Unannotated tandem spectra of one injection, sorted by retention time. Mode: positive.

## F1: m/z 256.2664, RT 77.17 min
{102.132[44],123.136[11],125.044[10],180.055[17],181.102[14],196.168[31],214.181[11],220.162[26],238.252[100],239.167[32]}

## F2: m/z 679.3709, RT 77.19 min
{328.246[14],367.404[29],395.400[21],423.434[25],499.446[14],619.428[17],621.410[13],623.418[39],661.484[100],662.523[86]}

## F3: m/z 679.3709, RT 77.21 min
{383.216[11],591.525[9],617.696[12],621.526[11],623.331[17],634.293[11],644.431[18],660.675[16],661.488[100],662.583[48]}

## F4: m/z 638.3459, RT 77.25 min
{337.027[5],393.091[9],394.095[7],525.186[8],526.189[26],581.249[14],582.252[100]}

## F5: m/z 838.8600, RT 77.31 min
{368.393[38],396.442[49],424.475[70],425.515[47],451.512[46],452.499[100],453.527[73],480.588[88],481.522[62],508.617[83]}

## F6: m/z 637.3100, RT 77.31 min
{393.090[6],525.185[18],581.249[100],637.312[39]}

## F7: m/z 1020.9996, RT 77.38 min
{367.363[4],551.624[4],635.798[9],649.750[4],663.766[100],692.654[6],708.943[4],719.772[27],747.902[7],1003.178[10]}

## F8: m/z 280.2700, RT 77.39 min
{95.087[7],109.102[7],114.093[5],123.118[5],128.108[5],165.166[5],179.181[5],245.229[34],263.240[56],280.267[100]}

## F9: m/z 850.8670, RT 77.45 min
{381.369[45],409.422[45],423.442[43],437.440[55],451.459[53],465.463[56],479.498[92],493.508[53],507.521[100],535.553[46]}

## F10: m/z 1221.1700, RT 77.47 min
{918.005[11],918.919[60],919.925[100],946.903[3],947.967[3]}

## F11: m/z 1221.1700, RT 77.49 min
{892.022[5],918.123[13],918.988[55],919.991[100],946.862[3],948.010[5],969.929[4],1202.581[3]}

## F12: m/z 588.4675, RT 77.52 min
{142.144[55],307.377[23],418.333[20],462.142[26],500.454[21],503.484[25],552.421[20],553.573[33],570.523[100],571.511[95]}

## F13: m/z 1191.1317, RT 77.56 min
{423.505[12],507.537[7],721.727[9],749.774[10],777.757[12],805.772[17],861.832[7],875.902[9],889.887[100],917.975[40]}

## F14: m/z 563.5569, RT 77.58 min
{237.164[12],281.317[8],282.250[100],293.140[14],327.366[10],489.502[13],507.505[8],509.592[55],545.616[22],546.756[10]}

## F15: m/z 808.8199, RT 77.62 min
{339.353[16],367.421[34],395.439[59],423.470[100],451.511[75],479.506[37],507.493[33],535.547[39],537.617[19],791.131[27]}

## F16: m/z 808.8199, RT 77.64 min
{367.328[18],395.388[48],423.412[100],451.543[58],479.561[37],507.575[32],535.665[33],537.604[20],549.511[17],791.931[16]}

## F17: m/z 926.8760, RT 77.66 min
{451.533[38],502.663[13],513.541[28],541.550[16],544.435[23],563.874[15],843.216[12],891.027[18],896.820[12],909.067[100]}

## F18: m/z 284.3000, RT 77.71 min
{95.107[3],158.156[7],171.145[3],213.144[4],247.283[5],248.259[27],249.241[55],256.290[7],266.227[57],267.246[100]}

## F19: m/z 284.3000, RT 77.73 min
{114.147[4],150.179[3],157.148[3],158.102[7],247.268[6],248.210[26],249.204[52],266.222[52],267.245[100],267.902[3]}

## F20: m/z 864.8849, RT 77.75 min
{395.425[29],409.490[11],451.470[69],479.557[100],493.531[9],507.556[79],521.627[14],535.667[24],565.763[10],847.937[9]}

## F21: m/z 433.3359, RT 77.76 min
{98.985[64],147.118[16],149.025[100],208.955[9],210.953[11],245.000[33],249.198[5],321.032[9],331.106[5],377.096[25]}

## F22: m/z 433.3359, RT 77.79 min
{85.066[41],127.128[50],141.085[57],275.187[100],289.060[81],307.231[30],320.918[48],322.869[29],377.058[68],415.376[31]}

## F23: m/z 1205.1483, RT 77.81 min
{423.459[75],479.522[55],507.506[49],763.843[73],791.873[87],819.767[83],833.860[43],847.847[63],890.017[54],903.960[100]}

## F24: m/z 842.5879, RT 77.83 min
{283.186[9],698.899[10],710.846[9],765.584[11],782.833[10],784.607[10],807.391[13],823.902[97],824.933[100],825.980[17]}

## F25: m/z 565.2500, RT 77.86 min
{223.054[13],271.208[13],279.117[12],281.298[16],282.282[100],299.309[29],309.329[20],310.313[97],327.341[24],565.254[11]}

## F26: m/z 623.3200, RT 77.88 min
{117.011[9],147.118[3],148.121[3],244.999[3],361.102[3],417.162[7],433.157[11],434.161[22],435.164[13],623.323[100]}

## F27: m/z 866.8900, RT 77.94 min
{423.499[31],424.482[64],452.473[61],480.570[100],481.509[60],509.561[80],536.634[44],537.728[35],848.780[36],850.040[36]}

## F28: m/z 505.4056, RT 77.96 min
{281.136[5],435.450[4],445.448[8],449.505[5],469.692[6],478.404[10],487.438[39],488.358[100],489.048[7],489.748[5]}

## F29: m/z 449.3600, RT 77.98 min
{141.114[46],142.120[54],143.177[27],289.186[29],290.201[100],291.174[99],308.215[31],309.228[39],389.111[19],431.464[44]}

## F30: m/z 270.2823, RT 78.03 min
{158.161[100],159.029[10],194.096[4],210.223[17],213.127[5],214.167[7],225.921[6],234.282[5],252.194[60],253.248[32]}

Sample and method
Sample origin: Mus musculus
Instrument: LTQ Orbitrap Velos
Preparation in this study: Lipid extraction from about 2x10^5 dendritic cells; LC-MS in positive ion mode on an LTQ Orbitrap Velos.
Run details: method: lipidomics, positive mode, LTQ Orbitrap Velos; material: dendritic cells; treatment: untreated; time: 0 h
Project: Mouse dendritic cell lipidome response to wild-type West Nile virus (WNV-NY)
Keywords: omics, proteomics, West Nile virus
